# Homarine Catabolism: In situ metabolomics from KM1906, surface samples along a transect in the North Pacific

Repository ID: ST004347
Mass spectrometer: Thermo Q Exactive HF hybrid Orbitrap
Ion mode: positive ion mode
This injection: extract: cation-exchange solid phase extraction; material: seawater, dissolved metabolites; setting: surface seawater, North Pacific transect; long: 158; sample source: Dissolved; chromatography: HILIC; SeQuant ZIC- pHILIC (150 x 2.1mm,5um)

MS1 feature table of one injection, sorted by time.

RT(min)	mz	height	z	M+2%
14.66	404.819	2.6e4	-	-
14.66	520.355	2.2e4	-	-
14.67	284.870	7.4e4	-	-
14.67	240.956	7.1e4	-	-
14.67	239.923	4.8e4	-	-
14.67	224.979	3.6e4	-	-
14.67	319.880	3.1e4	-	-
14.67	244.024	3.0e4	-	-
14.67	492.324	2.8e4	-	-
14.67	306.852	2.6e4	-	-
14.67	236.985	2.2e4	-	-
14.67	373.950	2.1e4	-	-
14.67	100.040	2.0e4	-	-
14.67	222.912	1.6e4	-	-
14.67	280.163	1.6e4	-	-
14.67	341.862	1.5e4	-	-
14.67	178.036	1.5e4	-	-
14.69	420.878	4.7e4	-	-
14.69	378.905	3.7e4	-	-
14.69	180.894	3.3e4	-	-
14.69	342.900	2.8e4	-	-
14.69	223.945	2.3e4	-	-
14.69	166.916	2.2e4	-	-
14.69	205.947	2.1e4	-	-
14.69	354.051	2.1e4	-	-
14.69	576.833	2.1e4	-	-
14.69	281.983	1.7e4	-	-
14.69	199.930	1.6e4	-	-
14.71	204.913	7.7e4	-	-
14.71	442.860	2.0e4	-	-
14.71	258.968	1.5e4	-	-
14.72	498.856	3.9e4	-	-
14.72	338.886	2.5e4	-	-
14.72	124.041	2.2e4	-	-
14.72	238.889	2.2e4	-	-
14.74	360.868	1.9e4	-	-
14.75	270.885	2.1e4	-	-
14.75	86.097	1.7e4	-	-
14.77	96.056	4.3e4	-	-
14.77	120.056	4.1e4	-	-
14.77	85.051	3.4e4	-	-
14.77	165.068	1.9e4	-	-
14.77	73.040	1.8e4	-	-
14.77	106.066	1.8e4	-	-
14.78	313.996	3.6e4	-	-
14.78	300.928	3.0e4	-	-
14.78	520.838	2.3e4	-	-
14.78	133.134	1.6e4	-	-
14.78	209.154	1.5e4	-	-
14.78	115.051	1.5e4	-	-
14.78	179.064	1.5e4	-	-
14.80	369.135	2.1e4	-	-
14.80	404.859	1.9e4	-	-
14.80	295.973	1.6e4	-	-
14.80	140.107	1.5e4	-	-
14.80	216.160	1.5e4	-	-
14.81	135.067	1.6e4	-	-
14.81	73.077	1.5e4	-	-
14.84	230.175	1.8e4	-	-
14.84	362.929	1.8e4	-	-
14.84	97.051	1.5e4	-	-
14.86	85.077	3.0e4	-	-
14.86	100.051	1.6e4	-	-
14.88	506.853	1.8e4	-	-
14.88	252.144	1.5e4	-	-
14.89	185.117	1.8e4	-	-
14.89	228.105	1.6e4	-	-
14.91	294.952	6.4e4	-	-
14.91	88.088	1.9e4	-	-
14.91	279.903	1.9e4	-	-
14.91	101.060	1.5e4	-	-
14.91	518.902	1.5e4	-	-
14.91	122.060	1.5e4	-	-
14.94	227.264	1.7e4	-	-
14.96	106.972	2.5e4	-	-
14.97	234.077	8.6e4	-	-
14.97	475.894	2.6e4	-	-
14.97	97.065	1.7e4	-	-
14.97	476.892	1.6e4	-	-
14.99	335.978	3.1e4	-	-
14.99	480.861	2.0e4	-	-
14.99	73.065	1.6e4	-	-
15.00	294.973	1.8e4	-	-
15.00	379.902	1.5e4	-	-
15.05	358.202	1.6e4	-	-
15.05	600.850	1.6e4	-	-
15.05	210.930	1.5e4	-	-
15.08	96.958	5.9e4	-	-
15.08	552.872	2.5e4	-	-
15.08	274.894	1.6e4	-	-
15.10	208.935	2.6e4	-	-
15.11	303.903	1.5e4	-	-
15.13	193.002	2.0e4	-	-
15.14	441.903	1.6e4	-	-
15.14	470.939	1.5e4	-	-
15.16	111.067	6.3e4	-	-
15.16	124.041	3.0e4	-	-
15.16	227.261	1.6e4	-	-
15.16	296.918	1.6e4	-	-
15.16	110.060	1.6e4	-	-
15.17	261.121	2.3e4	-	-
15.17	207.018	2.0e4	-	-
15.17	357.099	1.7e4	-	-
15.17	314.147	1.6e4	-	-
15.17	356.280	1.6e4	-	-
15.17	418.895	1.5e4	-	-
15.19	188.128	1.5e4	-	-
15.19	179.011	1.5e4	-	-
15.19	164.971	1.5e4	-	-
15.24	238.035	2.9e4	-	-
15.24	174.113	1.7e4	-	-
15.24	230.916	1.7e4	-	-
15.24	124.043	1.6e4	-	-
15.27	338.870	1.8e4	-	-
15.27	351.938	1.6e4	-	-
15.27	151.097	1.6e4	-	-
15.28	578.868	1.9e4	-	-
15.28	115.051	1.7e4	-	-
15.28	214.984	1.7e4	-	-
15.32	89.108	5.3e4	-	-
15.32	230.175	1.5e4	-	-
15.33	129.077	3.5e4	-	-
15.33	139.988	2.9e4	-	-
15.33	200.968	1.9e4	-	-
15.33	342.107	1.7e4	-	-
15.33	107.086	1.7e4	-	-
15.41	156.077	1.5e4	-	-
15.43	86.097	1.5e4	-	-
15.44	105.043	4.3e4	-	-
15.46	195.122	1.6e4	-	-
15.50	60.058	2.1e4	-	-
15.54	124.041	2.2e4	-	-
15.54	440.906	2.2e4	-	-
15.54	600.850	2.0e4	-	-
15.54	383.877	1.9e4	-	-
15.55	478.866	5.2e4	-	-
15.55	170.154	1.7e4	-	-
15.58	186.953	2.7e4	-	-
15.58	500.891	1.7e4	-	-
15.58	111.040	1.6e4	-	-
15.60	382.877	5.5e4	-	-
15.60	518.902	1.7e4	-	-
15.60	200.201	1.5e4	-	-
15.61	435.951	2.0e4	-	-
15.63	100.051	1.5e4	-	-
15.64	178.986	2.4e4	-	-
15.66	504.862	1.9e4	-	-
15.69	77.039	3.9e4	-	-
15.69	304.248	1.7e4	-	-
15.69	112.095	1.6e4	-	-
15.69	70.041	1.6e4	-	-
15.69	416.862	1.6e4	-	-
15.69	121.076	1.5e4	-	-
15.71	112.062	7.5e4	-	-
15.71	480.861	1.7e4	-	-
15.71	123.117	1.6e4	-	-
15.71	241.059	1.5e4	-	-
15.75	469.939	4.7e4	-	-
15.75	124.042	2.3e4	-	-
15.75	418.895	1.7e4	-	-
15.75	506.853	1.7e4	-	-
15.77	344.892	2.9e4	-	-
15.77	140.107	1.6e4	-	-
15.80	74.061	5.2e4	-	-
15.80	107.967	1.9e4	-	-
15.80	213.077	1.6e4	-	-
15.80	143.011	1.6e4	-	-
15.82	159.065	2.2e4	-	-
15.82	127.087	2.0e4	-	-
15.82	89.060	1.6e4	-	-
15.82	477.869	1.5e4	-	-
15.83	479.863	2.7e4	-	-
15.85	474.894	7.3e4	-	-
15.85	420.332	2.2e4	-	-
15.86	179.064	1.5e4	-	-
15.88	322.910	8.5e4	-	-
15.88	402.885	3.6e4	-	-
15.88	457.880	3.0e4	-	-
15.88	502.881	2.5e4	-	-
15.88	183.102	1.8e4	-	-
15.88	227.257	1.7e4	-	-
15.88	188.128	1.6e4	-	-
15.88	316.189	1.6e4	-	-
15.88	99.067	1.6e4	-	-
15.90	456.883	2.4e4	-	-
15.90	522.873	2.0e4	-	-
15.90	578.868	1.9e4	-	-
15.90	202.144	1.7e4	-	-
15.90	230.175	1.6e4	-	-
15.91	101.035	1.6e4	-	-
15.96	354.994	1.8e4	-	-
15.96	444.895	1.7e4	-	-
16.02	116.071	4.2e4	-	-
16.02	211.097	1.7e4	-	-
16.02	300.977	1.7e4	-	-
16.04	244.933	3.2e4	-	-
16.04	398.914	2.6e4	-	-
16.04	141.091	1.7e4	-	-
16.04	128.082	1.6e4	-	-
16.04	229.199	1.6e4	-	-
16.05	165.068	1.9e4	-	-
16.07	104.107	1.8e4	-	-
16.08	124.041	2.4e4	-	-
16.10	77.039	3.4e4	-	-
16.14	391.961	9.4e4	-	-
16.14	133.097	3.5e4	-	-
16.14	170.154	1.7e4	-	-
16.14	373.949	1.5e4	-	-
16.16	390.964	2.8e4	-	-
16.18	399.891	6.2e4	-	-
16.19	397.916	3.9e4	-	-
16.21	240.884	2.1e4	-	-
16.21	304.937	1.5e4	-	-
16.24	124.042	2.4e4	-	-
16.24	241.004	1.6e4	-	-
16.27	362.929	2.1e4	-	-
16.29	476.891	1.9e4	-	-
16.29	470.938	1.8e4	-	-
16.30	208.127	1.5e4	-	-
16.32	72.045	1.8e4	-	-
16.32	304.937	1.6e4	-	-
16.33	227.201	1.6e4	-	-
16.35	404.859	2.0e4	-	-
16.36	480.861	2.0e4	-	-
16.40	316.188	1.6e4	-	-
16.41	311.945	1.5e4	-	-
16.43	295.973	1.5e4	-	-
16.44	113.060	1.5e4	-	-
16.46	393.958	1.6e4	-	-
16.47	141.051	6.1e4	-	-
16.49	115.123	9.4e4	-	-
16.49	462.147	1.6e4	-	-
16.49	75.094	1.6e4	-	-
16.49	66.035	1.5e4	-	-
16.50	162.907	4.0e4	-	-
16.50	500.891	1.7e4	-	-
16.50	423.904	1.6e4	-	-
16.52	184.889	4.1e4	-	-
16.52	224.881	1.9e4	-	-
16.52	379.902	1.8e4	-	-
16.52	140.107	1.8e4	-	-
16.55	392.961	3.0e4	-	-
16.55	111.081	1.6e4	-	-
16.57	323.910	2.3e4	-	-
16.57	124.041	2.2e4	-	-
16.57	233.123	1.7e4	-	-
16.58	178.123	1.6e4	-	-
16.60	318.939	4.1e4	-	-
16.61	395.920	4.2e4	-	-
16.61	381.881	1.9e4	-	-
16.63	383.877	1.7e4	-	-
16.63	174.113	1.5e4	-	-
16.65	473.898	2.3e4	-	-
16.65	206.140	1.6e4	-	-
16.65	370.982	1.6e4	-	-
16.65	125.096	1.5e4	-	-
16.69	73.077	1.9e4	-	-
16.69	209.154	1.9e4	-	-
16.71	313.984	2.6e4	-	-
16.71	582.839	1.9e4	-	-
16.71	357.973	1.6e4	-	-
16.71	127.076	1.5e4	-	-
16.74	384.403	1.7e4	-	-
16.80	596.879	1.8e4	-	-
16.80	94.046	1.7e4	-	-
16.83	379.902	1.7e4	-	-
16.87	108.081	1.6e4	-	-
16.87	239.128	1.5e4	-	-
16.88	401.887	5.8e4	-	-
16.93	159.022	3.3e4	-	-
16.93	250.051	2.7e4	-	-
16.93	86.097	2.5e4	-	-
16.93	109.076	1.5e4	-	-
16.94	96.056	4.7e4	-	-
16.94	120.056	4.1e4	-	-
16.94	85.052	4.0e4	-	-
16.94	69.045	3.7e4	-	-
16.94	123.056	3.2e4	-	-
16.94	107.061	2.1e4	-	-
16.94	213.078	1.6e4	-	-
16.94	211.097	1.6e4	-	-
16.94	208.127	1.5e4	-	-
16.94	108.045	1.5e4	-	-
16.94	484.871	1.5e4	-	-
16.96	124.041	2.5e4	-	-
16.96	261.121	1.9e4	-	-
16.96	279.903	1.9e4	-	-
16.96	68.050	1.7e4	-	-
16.97	277.098	2.5e4	-	-
16.97	152.128	1.9e4	-	-
16.97	70.041	1.9e4	-	-
16.97	165.068	1.9e4	-	-
16.97	250.892	1.5e4	-	-
16.99	300.885	5.1e4	-	-
16.99	421.873	1.8e4	-	-
16.99	60.058	1.8e4	-	-
16.99	214.906	1.7e4	-	-
16.99	229.199	1.5e4	-	-
17.00	98.061	2.1e4	-	-
17.00	600.850	1.8e4	-	-
17.02	179.064	1.8e4	-	-
17.02	227.252	1.7e4	-	-
17.07	274.894	1.9e4	-	-
17.07	71.050	1.8e4	-	-
17.08	124.041	3.4e4	-	-
17.08	108.081	1.7e4	-	-
17.08	373.948	1.7e4	-	-
17.08	82.053	1.6e4	-	-
17.08	357.974	1.5e4	-	-
17.10	77.039	4.2e4	-	-
17.10	122.060	1.8e4	-	-
17.10	139.050	1.8e4	-	-
17.11	99.067	1.5e4	-	-
17.11	147.080	1.5e4	-	-
17.13	242.955	2.8e4	-	-
17.13	340.268	2.1e4	-	-
17.13	173.081	1.6e4	-	-
17.13	101.080	1.5e4	-	-
17.15	239.128	1.7e4	-	-
17.15	228.105	1.6e4	-	-
17.16	96.958	8.6e4	-	-
17.16	204.913	1.8e4	-	-
17.16	153.077	1.7e4	-	-
17.18	124.042	2.5e4	-	-
17.18	370.982	1.5e4	-	-
17.18	504.862	1.5e4	-	-
17.19	422.870	4.8e4	-	-
17.19	120.973	4.2e4	-	-
17.19	480.860	2.1e4	-	-
17.19	242.907	2.0e4	-	-
17.21	304.900	3.6e4	-	-
17.21	418.894	2.1e4	-	-
17.21	101.060	1.7e4	-	-
17.21	166.050	1.7e4	-	-
17.21	582.839	1.5e4	-	-
17.22	217.950	1.6e4	-	-
17.24	211.097	1.5e4	-	-
17.25	220.925	4.7e4	-	-
17.25	202.933	1.9e4	-	-
17.25	280.900	1.9e4	-	-
17.27	164.930	4.6e4	-	-
17.27	212.936	1.7e4	-	-
17.30	82.014	1.5e4	-	-
17.32	278.903	9.2e4	-	-
17.32	356.881	3.7e4	-	-
17.32	208.935	2.4e4	-	-
17.33	113.060	1.6e4	-	-
17.35	334.090	1.9e4	-	-
17.35	84.058	1.8e4	-	-
17.35	354.994	1.5e4	-	-
17.36	115.051	2.1e4	-	-
17.36	127.087	1.9e4	-	-
17.36	438.843	1.9e4	-	-
17.36	184.920	1.8e4	-	-
17.36	226.937	1.7e4	-	-
17.38	189.114	1.6e4	-	-
17.38	151.112	1.6e4	-	-
17.38	308.886	1.6e4	-	-
17.40	275.928	2.3e4	-	-
17.40	412.889	1.6e4	-	-
17.40	123.117	1.5e4	-	-
17.41	482.837	2.4e4	-	-
17.41	188.128	1.7e4	-	-
17.43	234.134	2.1e4	-	-
17.43	156.077	1.7e4	-	-
17.43	94.046	1.5e4	-	-
17.44	122.007	5.3e4	-	-
17.44	266.915	1.8e4	-	-
17.46	140.959	4.7e4	-	-
17.47	186.944	5.5e4	-	-
17.50	164.971	1.5e4	-	-
17.52	304.937	1.9e4	-	-
17.52	423.869	1.6e4	-	-
17.52	173.081	1.5e4	-	-
17.55	141.051	5.3e4	-	-
17.57	136.950	5.4e4	-	-
17.57	77.039	4.4e4	-	-
17.57	107.061	2.1e4	-	-
17.57	346.982	1.7e4	-	-
17.57	311.945	1.5e4	-	-
17.58	375.938	3.5e4	-	-
17.58	374.904	2.9e4	-	-
17.58	351.938	2.8e4	-	-
17.58	383.877	1.9e4	-	-
17.58	159.022	1.6e4	-	-
17.60	203.956	7.5e4	-	-
17.60	452.881	3.9e4	-	-
17.60	378.863	2.6e4	-	-
17.60	296.918	2.3e4	-	-
17.60	316.188	1.8e4	-	-
17.60	230.916	1.8e4	-	-
17.60	195.122	1.6e4	-	-
17.60	230.175	1.6e4	-	-
17.60	200.968	1.5e4	-	-
17.61	142.948	5.8e4	-	-
17.61	252.046	2.2e4	-	-
17.61	333.056	2.0e4	-	-
17.61	214.984	1.5e4	-	-
17.61	241.004	1.5e4	-	-
17.63	218.936	6.8e4	-	-
